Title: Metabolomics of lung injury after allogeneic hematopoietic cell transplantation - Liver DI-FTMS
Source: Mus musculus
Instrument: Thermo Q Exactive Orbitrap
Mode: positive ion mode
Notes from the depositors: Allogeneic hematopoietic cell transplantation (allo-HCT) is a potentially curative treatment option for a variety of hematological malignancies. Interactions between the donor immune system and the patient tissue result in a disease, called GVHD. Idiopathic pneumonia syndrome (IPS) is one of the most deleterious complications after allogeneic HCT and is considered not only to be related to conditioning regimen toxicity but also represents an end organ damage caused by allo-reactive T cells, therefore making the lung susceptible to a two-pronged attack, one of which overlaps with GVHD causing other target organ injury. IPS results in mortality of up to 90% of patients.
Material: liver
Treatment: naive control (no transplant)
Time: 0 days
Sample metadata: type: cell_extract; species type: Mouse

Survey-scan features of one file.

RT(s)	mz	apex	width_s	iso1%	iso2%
57	892.854	1.5e7	38	-	-
57	663.454	7.6e5	65	-	-
63	821.636	2.1e6	27	-	-
63	900.814	9.8e5	231	-	-
68	837.804	8.9e5	43	-	-
73	801.651	1.7e6	102	-	-
73	948.795	7.7e5	48	-	-
79	849.773	4.7e6	43	-	-
79	792.553	1.2e6	54	64	-
84	758.569	1.6e7	27	-	-
84	841.624	2.0e6	54	-	-
84	823.644	1.6e6	43	-	-
90	892.854	1.5e7	43	-	-
90	922.884	2.3e6	54	-	-
90	904.895	2.1e6	48	-	-
90	824.647	2.0e6	43	-	-
90	800.647	2.0e6	54	-	-
90	831.785	8.6e5	48	-	-
95	173.449	1.6e6	108	-	-
106	758.569	1.7e7	38	-	-
106	896.770	5.1e6	194	-	-
106	821.638	2.1e6	108	-	-
106	909.912	7.6e5	48	-	-
111	849.773	4.8e6	38	-	-
111	846.754	4.1e6	65	-	-
111	824.647	2.1e6	38	-	-
111	841.623	1.9e6	22	-	-
111	823.644	1.8e6	220	-	-
117	928.832	1.1e6	81	-	-
117	805.665	9.3e5	91	-	-
117	875.869	8.9e5	27	-	-
117	919.883	6.4e5	32	-	-
122	892.854	1.5e7	43	-	-
127	783.573	1.3e7	48	-	-
127	820.634	2.6e6	102	-	-
127	838.808	1.1e6	140	-	-
127	790.623	8.9e5	38	-	-
133	892.846	6.8e6	48	-	-
133	902.888	3.3e6	59	-	-
133	796.634	2.6e6	328	28	-
133	845.638	1.0e6	113	-	-
133	921.890	6.9e5	54	-	-
138	871.758	3.2e6	59	-	-
138	923.887	1.9e6	97	-	-
143	768.554	5.1e6	43	-	-
143	797.637	1.9e6	113	-	-
143	837.804	1.1e6	65	-	-
143	829.769	8.6e5	296	-	-
143	675.678	7.0e5	38	-	-
149	885.830	1.4e7	27	-	-
149	849.769	4.5e6	75	-	-
149	822.641	2.1e6	172	-	-
149	835.798	1.0e6	253	-	-
149	930.848	9.7e5	113	-	-
154	886.833	1.5e7	48	-	-
154	884.823	1.4e7	65	-	-
154	903.892	2.6e6	81	-	-
160	850.785	3.9e6	75	-	-
160	793.633	7.2e5	48	-	-
165	783.573	1.3e7	65	-	-
165	770.560	1.4e6	156	-	-
165	836.797	9.1e5	86	-	-
165	790.623	8.5e5	48	-	-
170	846.754	4.0e6	38	-	-
176	866.833	4.6e6	161	-	-
176	800.648	1.9e6	108	-	-
176	837.804	1.0e6	81	-	-
176	875.864	8.5e5	75	-	-
176	846.641	7.6e5	48	-	-
181	758.570	1.7e7	108	-	-
181	885.824	1.5e7	296	-	-
181	768.554	5.3e6	48	-	-
181	850.785	4.0e6	102	-	-
186	881.809	1.7e7	382	-	-
186	801.651	1.8e6	70	-	-
186	790.538	1.3e6	65	-	-
186	773.571	8.7e5	32	-	-
192	904.895	2.2e6	86	-	-
192	841.818	8.3e5	65	-	-
192	828.766	7.3e5	32	-	-
197	821.637	2.0e6	65	-	-
197	950.800	8.8e5	285	-	-
197	775.560	6.9e5	38	-	-
203	782.569	2.1e7	48	-	-
203	884.828	1.4e7	91	-	-
203	849.769	4.6e6	124	-	-
203	871.758	3.1e6	43	-	-
203	841.624	1.9e6	48	-	-
203	831.785	9.2e5	140	-	-
203	796.585	9.1e5	91	-	-
208	838.807	8.3e5	22	-	-
213	820.634	2.7e6	70	-	-
213	903.892	2.5e6	38	86	-
213	173.449	1.2e6	43	-	-
213	875.867	1.0e6	97	-	-
219	797.637	1.9e6	59	-	-
219	744.554	8.4e5	204	-	-
224	822.641	1.9e6	54	-	-
224	841.623	1.9e6	32	-	-
229	885.831	1.5e7	151	-	-
229	922.884	2.6e6	145	-	-
229	869.373	9.5e5	86	-	-
229	931.845	8.8e5	97	-	-
229	930.845	8.6e5	65	-	-
229	837.801	8.4e5	65	-	-
229	805.665	8.1e5	59	-	-
235	792.554	1.2e6	151	-	-
235	875.863	1.1e6	323	-	-
240	846.754	3.9e6	65	-	-
240	821.637	2.3e6	151	-	-
240	641.606	8.0e5	27	-	-
246	796.643	8.8e5	86	-	-
251	758.570	1.7e7	97	-	-
251	849.773	4.5e6	81	-	-
251	903.892	2.7e6	54	-	-
251	800.647	2.0e6	54	-	-
251	819.639	7.4e5	70	-	-
256	798.641	1.8e6	237	-	-
256	927.807	1.5e6	285	-	-
256	790.538	1.2e6	75	-	-
256	929.828	1.0e6	124	-	-
262	841.624	1.9e6	75	-	-
262	799.641	1.7e6	59	-	-
262	663.454	7.5e5	32	-	-
267	846.754	3.9e6	48	-	-
267	904.895	2.1e6	38	-	-
267	770.560	1.5e6	48	-	-
267	777.640	1.4e6	258	-	-
267	832.565	9.2e5	183	-	-
272	768.554	5.3e6	81	-	-
272	792.553	1.1e6	22	-	-
272	681.484	8.6e5	145	-	-
278	929.825	1.2e6	290	-	-
278	796.585	8.8e5	59	-	-
278	948.799	8.5e5	102	-	-
283	850.785	3.8e6	43	-	-
283	799.644	1.5e6	129	-	-
283	837.804	1.1e6	59	-	-
283	875.870	7.7e5	38	-	-
289	904.895	2.0e6	22	87	-
294	681.650	9.1e5	91	-	-
299	887.838	1.6e7	452	-	-
299	866.832	4.7e6	199	-	-
299	849.772	4.1e6	27	-	-
299	930.847	1.2e6	97	-	-
299	793.633	8.7e5	118	-	-
299	879.741	8.2e5	102	-	-
299	744.554	7.6e5	81	-	-
305	917.866	3.7e6	253	-	-
305	903.892	2.4e6	43	-	-
305	777.642	1.4e6	145	-	-
305	770.560	1.4e6	27	-	-
305	807.562	1.0e6	167	-	-
305	930.828	8.1e5	59	-	-
310	768.554	5.6e6	151	-	-
310	906.830	5.1e6	81	-	-
310	824.647	2.0e6	86	-	-
310	921.773	2.0e6	344	-	-
310	928.826	1.3e6	172	-	-
310	790.538	1.1e6	65	-	-
310	793.557	7.9e5	59	-	-
310	948.798	7.6e5	27	-	-
315	805.665	7.5e5	38	-	-
321	797.637	1.9e6	54	-	-
326	896.770	4.7e6	65	-	-
326	851.780	3.6e6	194	-	-
326	904.895	2.2e6	48	-	-
326	836.801	1.1e6	134	76	99
326	901.817	8.9e5	140	-	-
326	806.558	7.6e5	43	-	-
332	905.822	5.8e6	102	-	-
332	871.758	3.2e6	43	-	-
332	841.624	2.1e6	54	-	-
332	800.647	2.0e6	75	-	-
332	825.633	8.2e5	81	-	-
332	875.870	7.8e5	27	-	-
337	922.884	2.4e6	70	-	-
337	824.647	1.8e6	27	-	-
337	823.644	1.6e6	167	-	-
337	948.798	8.8e5	75	-	-
337	869.373	8.3e5	70	-	-
337	760.567	8.1e5	86	-	-
337	794.636	7.8e5	161	-	-
342	892.855	1.6e7	226	-	-
342	903.892	2.6e6	43	-	-
342	927.813	1.4e6	91	-	-
342	902.829	8.3e5	86	-	-
342	952.815	8.1e5	32	-	-
342	792.630	7.6e5	167	-	-
348	820.635	2.6e6	75	-	-
348	930.848	1.2e6	70	-	-
348	837.803	9.0e5	22	-	-
348	681.651	8.7e5	188	-	-
348	828.766	7.9e5	43	-	-
353	792.553	1.1e6	54	71	-
353	773.571	7.2e5	86	-	-
358	758.569	1.6e7	54	-	-
364	797.636	2.1e6	70	-	-
364	824.648	1.8e6	102	-	-
364	931.850	9.6e5	65	-	-
369	848.770	7.1e6	177	66	-
369	838.807	1.1e6	43	-	-
375	905.821	6.0e6	134	-	-
375	896.770	4.6e6	81	-	-
375	841.624	1.8e6	32	-	-
375	770.560	1.5e6	97	-	-
375	837.802	9.9e5	38	-	-
375	775.559	8.6e5	86	-	-
375	930.830	8.2e5	118	-	-
375	675.678	7.9e5	97	-	-
380	822.641	1.8e6	102	-	-
380	909.912	8.1e5	151	-	-
385	886.834	1.5e7	86	-	-
385	928.832	1.4e6	124	-	-
391	866.833	4.5e6	129	-	-
391	819.639	7.0e5	59	-	-
396	758.570	1.6e7	81	-	-
396	760.581	7.5e6	366	-	-
396	902.889	3.1e6	226	-	-
396	922.884	2.1e6	81	-	-
396	821.637	2.0e6	65	-	-
396	841.623	1.8e6	27	-	-
396	792.553	1.1e6	48	-	-
396	930.846	1.0e6	75	-	-
396	830.559	8.2e5	43	-	-
396	805.665	8.2e5	70	-	-
401	782.569	2.1e7	210	62	-
401	760.585	7.1e6	156	-	-
401	835.795	9.7e5	81	-	-
401	790.623	8.2e5	97	-	-
401	914.866	7.0e5	48	-	-
407	904.895	2.0e6	86	-	-
407	799.644	1.5e6	22	-	-
407	790.538	1.2e6	108	-	-
407	663.454	7.0e5	43	-	-
412	820.634	2.4e6	43	-	-
412	929.827	1.2e6	269	-	-
418	917.862	3.4e6	118	-	-
423	906.827	5.3e6	113	-	-
428	903.892	2.5e6	54	-	-
428	837.804	9.9e5	54	-	-
428	916.873	8.0e5	75	-	-
428	876.864	7.6e5	27	-	-
434	850.785	4.1e6	75	-	-
434	822.640	1.9e6	38	-	-
434	799.643	1.4e6	22	-	-
439	836.799	1.1e6	75	-	-
444	880.808	1.5e7	425	-	-
444	905.822	5.9e6	156	-	-
450	681.484	8.0e5	59	-	-
455	892.855	1.6e7	97	-	-
455	896.770	4.7e6	59	-	-
455	928.827	1.2e6	129	-	-
455	676.661	9.9e5	188	-	-
455	835.793	9.9e5	210	-	-
455	610.541	7.7e5	59	-	-
461	904.816	7.8e6	339	-	-
461	917.865	3.7e6	167	-	-
461	871.758	3.3e6	97	-	-
461	922.884	2.3e6	86	-	-
461	173.449	1.7e6	65	-	-
461	770.559	1.3e6	22	-	-
461	790.537	1.2e6	151	-	-
461	792.553	1.2e6	32	-	-
461	744.554	8.5e5	38	-	-
466	782.569	2.0e7	32	61	-
471	832.585	4.5e6	32	-	-
471	820.634	2.3e6	38	-	-
471	904.895	2.1e6	27	-	-
471	841.624	1.9e6	75	-	-
471	797.638	1.9e6	118	-	-
471	930.847	1.1e6	59	-	-
471	641.606	8.2e5	81	-	-
477	886.835	1.5e7	151	-	-
477	822.641	1.9e6	59	-	-
477	800.647	1.8e6	81	-	-
477	824.648	1.8e6	140	-	-
477	838.807	9.3e5	48	-	-
477	796.585	7.9e5	70	-	-
477	675.678	7.8e5	54	-	-
482	866.834	4.2e6	215	77	-
482	777.637	1.3e6	124	-	-
482	888.802	8.2e5	140	-	-
487	836.796	9.8e5	97	-	-
487	845.638	9.8e5	247	-	-
487	930.813	8.9e5	339	-	-
493	849.773	4.5e6	54	-	-
493	948.798	7.9e5	81	-	-
504	905.822	6.4e6	167	-	-
504	919.883	7.1e5	38	-	-
509	799.644	1.5e6	27	-	-
509	927.818	1.2e6	54	-	-
514	782.569	1.9e7	38	-	-
514	791.541	7.9e5	124	-	-
520	758.570	1.5e7	70	-	-
520	902.888	3.1e6	27	-	-
520	927.807	1.3e6	306	-	-
520	829.769	9.6e5	145	-	-
520	819.639	8.1e5	48	-	-
525	892.854	1.5e7	54	-	-
525	797.637	1.7e6	48	-	-
525	792.553	1.2e6	65	-	-
525	931.816	7.6e5	43	-	-
525	808.565	7.4e5	32	-	-
525	845.638	7.1e5	43	-	-
530	783.573	1.2e7	27	-	-
530	905.898	1.9e6	140	-	-
530	930.848	1.3e6	59	-	-
530	837.804	9.9e5	38	-	-
536	822.640	1.7e6	32	-	-
536	816.703	8.6e5	59	-	-
541	881.811	1.6e7	75	-	-
541	948.800	7.4e5	59	-	-
547	892.854	1.5e7	75	-	-
547	901.817	8.5e5	65	-	-
547	744.554	7.9e5	59	-	-
552	783.573	1.2e7	27	-	-
552	832.585	4.8e6	124	-	-
552	909.912	7.7e5	59	-	-
557	849.773	4.5e6	43	-	-
557	770.560	1.4e6	145	-	-
563	758.570	1.6e7	54	-	-
563	885.831	1.4e7	70	-	-
563	799.643	1.5e6	38	-	-
568	820.634	2.4e6	97	-	-
568	823.644	1.8e6	97	-	-
568	774.574	8.6e5	48	-	-
573	837.800	8.4e5	54	-	-
579	871.758	3.0e6	81	-	-
579	841.624	1.8e6	75	-	-
584	949.804	7.5e5	48	-	-
595	821.637	2.4e6	97	-	-
600	922.883	2.1e6	22	-	-
606	904.895	2.0e6	43	-	-
